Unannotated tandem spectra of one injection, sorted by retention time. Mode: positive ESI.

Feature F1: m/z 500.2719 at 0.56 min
# > 50 %
498.302	500.272
# 10–50 %
129.101	188.069	215.139	229.155	230.110	240.134	243.134	244.094	256.128	260.196	273.157	313.185	351.166	369.174	399.232
# ≤ 10 %
110.070	118.086	120.081	185.129	187.109	197.127	200.104	231.170	299.172	333.156	384.226

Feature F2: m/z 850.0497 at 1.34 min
# > 50 %
808.001
# 10–50 %
198.088	808.999
# ≤ 10 %
174.045	203.055	250.064	441.222	452.922	454.166	463.226	501.135	505.041	530.235	535.516	616.902	640.043	673.055	678.815	679.105	687.414	764.989	810.039	850.055

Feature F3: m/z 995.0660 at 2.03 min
# > 50 %
922.006
# 10–50 %
923.024
# ≤ 10 %
530.181	656.960	692.991	707.696	741.913	892.731	945.899

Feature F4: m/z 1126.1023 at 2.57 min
# > 50 %
188.071	205.099
# 10–50 %
922.026	988.536
# ≤ 10 %
130.088	146.062	160.079	189.069	190.083	203.056	203.160	206.116	382.187	477.158	480.207	486.190	515.568	592.321	733.613	737.096	774.918	861.997	918.627	923.017	943.996	976.673	995.116	1026.416

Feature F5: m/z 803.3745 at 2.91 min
# > 50 %
129.103	253.130	433.174	803.375
# 10–50 %
167.077	203.099	213.086	235.114	244.129	280.168	296.116	330.164	355.156	373.173	396.165	434.171	443.269	472.271	508.238	555.205	611.316	619.200	623.290	640.308	668.290	686.298	718.748	800.432

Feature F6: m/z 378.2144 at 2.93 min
# > 50 %
129.103	136.076
# 10–50 %
84.071	86.097	104.052	110.071	120.079	141.105	147.110	153.101	159.109	166.060	166.080	167.086	173.130	185.159	188.068	201.123	209.091	210.090	215.136	230.156	243.128	244.160	249.096	252.106	275.122	314.195

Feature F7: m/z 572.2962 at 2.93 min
# > 50 %
229.153
# 10–50 %
201.126	215.138
# ≤ 10 %
145.059	166.085	217.079	217.123	226.155	230.152	245.080	245.187	263.114	295.123	302.108	323.137	340.150	343.198	344.144	357.204	416.201	457.264	464.721	465.240	553.308	555.271	557.290	570.303	572.302

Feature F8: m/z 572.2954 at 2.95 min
# > 50 %
229.154
# 10–50 %
182.079	187.107	226.116	229.115	572.298
# ≤ 10 %
86.097	110.071	129.099	205.097	215.146	230.153	231.174	234.147	245.073	246.182	286.139	326.151	327.129	328.223	339.202	344.141	442.222	444.209	456.265	491.243	569.320	570.302

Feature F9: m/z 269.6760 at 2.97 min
# > 50 %
110.071
# 10–50 %
136.078
# ≤ 10 %
82.055	83.062	115.087	123.064	126.051	129.100	137.072	138.129	146.093	154.101	157.109	170.060	175.120	183.147	211.102	213.131	218.094	225.172	226.176	234.133	235.120	236.125	243.170	250.134	252.147	253.164

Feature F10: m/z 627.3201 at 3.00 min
# > 50 %
627.323
# 10–50 %
129.103	229.153	231.099	369.176	561.281	607.254	625.303
# ≤ 10 %
166.093	217.121	242.112	258.140	260.153	313.194	314.147	317.142	340.151	430.138	443.166	465.208	469.243	483.224	502.772	515.248	568.297	618.799	623.873	624.278

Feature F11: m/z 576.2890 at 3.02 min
# > 50 %
576.285
# 10–50 %
86.098	120.082	129.100	132.104	187.106	197.127	201.126	216.135	217.079	229.117	229.153	230.114	230.155	234.145	243.132	244.169	245.068	345.132	348.165	357.179	401.210	444.203	457.229	460.207	573.329	574.289	574.324

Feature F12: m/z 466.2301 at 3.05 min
# > 50 %
120.082
# 10–50 %
110.072	121.084	129.103	132.102	136.076	166.086	173.091	174.086	184.069	185.056	197.127	201.128	202.081	207.113	215.134	229.121	231.115	235.109	237.127	263.143	265.149	284.133	297.152	331.143	332.166	349.150	350.143

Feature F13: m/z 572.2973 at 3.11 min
# > 50 %
229.153
# 10–50 %
203.102	231.095	243.133	245.074	313.188	442.226	455.225	456.205	464.710	507.265
# ≤ 10 %
129.105	187.108	213.085	215.135	217.127	230.157	344.143	345.181	373.170	416.188	424.224	425.210	465.222	500.277	507.764	521.252	570.323

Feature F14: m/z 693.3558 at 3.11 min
# > 50 %
373.207	435.190
# 10–50 %
136.074	185.128	251.103	256.130	268.128	278.149	286.137	321.157	355.195	374.205	436.194	506.228	690.349
# ≤ 10 %
115.085	157.098	185.092	201.122	233.096	253.115	256.166	356.199	357.171	417.177	437.184	481.207	507.225

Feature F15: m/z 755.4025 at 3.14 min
# > 50 %
230.112	343.197	526.297	755.401
# 10–50 %
215.135	273.153	297.155	314.140	314.177	325.152	327.201	344.195	385.220	396.184	398.239	413.215	414.223	438.235	455.259	481.276	482.284	498.299	499.299	509.269	510.267	515.243	527.299
# ≤ 10 %
186.121

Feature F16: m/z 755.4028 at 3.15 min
# > 50 %
230.113	343.197	526.295
# 10–50 %
200.104	214.119	229.153	273.152	285.154	325.148	327.206	368.185	385.215	396.186	398.238	413.215	414.221	438.230	481.270	498.304	508.293	527.299	755.404
# ≤ 10 %
215.137	243.108	297.156	342.182	344.203	509.272

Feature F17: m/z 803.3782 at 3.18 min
# > 50 %
415.254	668.287	686.300	803.378
# 10–50 %
201.121	229.159	231.169	242.112	245.074	280.165	332.113	389.125	397.242	416.254	417.254	424.222	472.273	486.182	555.204	559.308	573.218	650.272	658.312	669.295	670.373	687.305	786.360	801.460

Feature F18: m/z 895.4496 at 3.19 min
# > 50 %
895.450
# 10–50 %
693.355	694.362
# ≤ 10 %
201.121	230.109	325.182	339.190	344.141	356.188	369.173	413.234	483.224	557.347	572.305	605.611	632.327	635.284	646.287	658.337	668.360	676.330	697.382	803.414	873.443	878.411	892.380	893.404	893.463

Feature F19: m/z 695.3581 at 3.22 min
# > 50 %
695.358
# 10–50 %
215.138	481.206	693.345
# ≤ 10 %
211.141	226.114	229.156	263.138	286.141	357.178	358.172	383.230	384.149	384.178	453.229	454.283	482.211	485.270	498.245	514.265	515.238	567.258	574.301	576.294	576.776	613.329	692.312	692.351

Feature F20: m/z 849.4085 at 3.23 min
# > 50 %
849.406
# 10–50 %
348.163	502.243
# ≤ 10 %
204.087	228.138	229.155	230.113	235.117	244.129	279.133	290.161	299.169	341.178	484.233	503.250	560.243	574.326	583.269	606.311	639.307	661.308	718.314	808.000	831.387	833.448	846.395	846.444	847.448

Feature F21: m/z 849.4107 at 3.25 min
# > 50 %
849.408
# 10–50 %
348.166	502.250	808.004
# ≤ 10 %
213.084	215.139	229.155	235.118	242.148	266.108	290.166	349.173	357.172	390.192	504.253	508.219	527.215	540.281	560.270	561.255	617.290	630.330	639.316	643.276	661.298	718.322	846.451	847.490

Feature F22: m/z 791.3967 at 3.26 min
# > 50 %
435.189
# 10–50 %
286.136	286.176	357.212	436.190	506.232	788.416	789.419	791.397
# ≤ 10 %
185.092	202.088	229.119	229.154	241.090	243.134	251.097	256.128	263.139	268.128	313.148	358.206	399.163	417.181	437.188	470.205	507.227	659.294	789.363

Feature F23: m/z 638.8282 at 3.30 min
# > 50 %
215.139	243.135	382.210	400.216	414.232	638.833
# 10–50 %
187.107	217.078	229.115	229.154	245.078	339.202	360.133	365.178	452.257	464.244	481.278	493.189	499.289	517.771	526.292	535.290	552.314	553.311	617.827	629.820	636.305	636.368

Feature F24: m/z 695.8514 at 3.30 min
# > 50 %
244.092	695.852
# 10–50 %
216.097	271.176	279.090	357.177	358.175	436.194	437.189	481.203	497.239	514.258	574.805	596.300	613.328	674.349	674.853	684.364	687.336	692.343	693.324	693.379
# ≤ 10 %
215.142	228.170	254.147	515.268	567.283	667.346

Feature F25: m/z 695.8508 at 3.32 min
# > 50 %
244.092	357.176	695.849
# 10–50 %
215.138	216.098	229.154	271.176	352.200	358.172	471.259	497.227	514.260	574.311	596.300	613.331	674.353	674.852	684.364	687.337	687.831	693.348
# ≤ 10 %
263.140	329.182	498.255	515.265	567.277	692.351	694.312

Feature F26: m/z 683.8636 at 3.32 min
# > 50 %
683.862
# 10–50 %
229.154	674.368
# ≤ 10 %
166.083	243.134	286.174	313.185	440.214	458.215	470.298	471.301	472.259	483.215	490.289	498.333	516.238	522.175	543.277	556.300	674.843	675.373	676.319	676.392	680.309	680.388	681.318	681.386	682.306

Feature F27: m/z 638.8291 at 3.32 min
# > 50 %
187.106	382.207	414.235
# 10–50 %
215.141	229.153	243.139	244.088	261.150	297.151	339.170	339.204	342.201	352.195	354.178	385.169	400.217	415.235	464.250	481.231	481.272	493.203	526.303	617.326	636.324	636.365	636.804	637.328	638.833

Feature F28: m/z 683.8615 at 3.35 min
# > 50 %
683.863
# 10–50 %
229.154	230.112	470.299	681.383	682.296
# ≤ 10 %
120.079	129.102	203.100	215.138	227.102	233.145	279.100	286.176	369.184	393.136	400.217	458.218	467.258	471.306	483.224	522.179	566.329	609.311	674.385	675.374	680.370	681.346

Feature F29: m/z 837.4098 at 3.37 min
# > 50 %
837.406
# 10–50 %
166.086	215.137	229.155	230.116	244.091	301.116	315.165	323.168	392.216	452.216	515.245	606.255	623.276	624.274	629.328	630.323	638.272	655.301	794.397	820.387	821.407	835.424
# ≤ 10 %
201.122	369.176	386.202	672.330	803.362

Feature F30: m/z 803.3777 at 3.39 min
# > 50 %
415.253	668.287	686.301	803.376
# 10–50 %
217.082	231.170	329.143	355.197	371.116	397.204	416.254	424.218	442.225	472.274	473.283	555.204	559.307	573.213	574.210	640.289	650.276	651.283	658.305	669.289	687.296	785.361	801.435
# ≤ 10 %
486.180

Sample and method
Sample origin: Homo sapiens
MS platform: maXis
Method: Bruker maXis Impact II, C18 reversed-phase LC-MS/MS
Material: sputum
Clinical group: cystic fibrosis
Extract: ethyl acetate and methanol
Study: Longitudinal CF Sputum Samples
Tags: Cystic Fibrosis
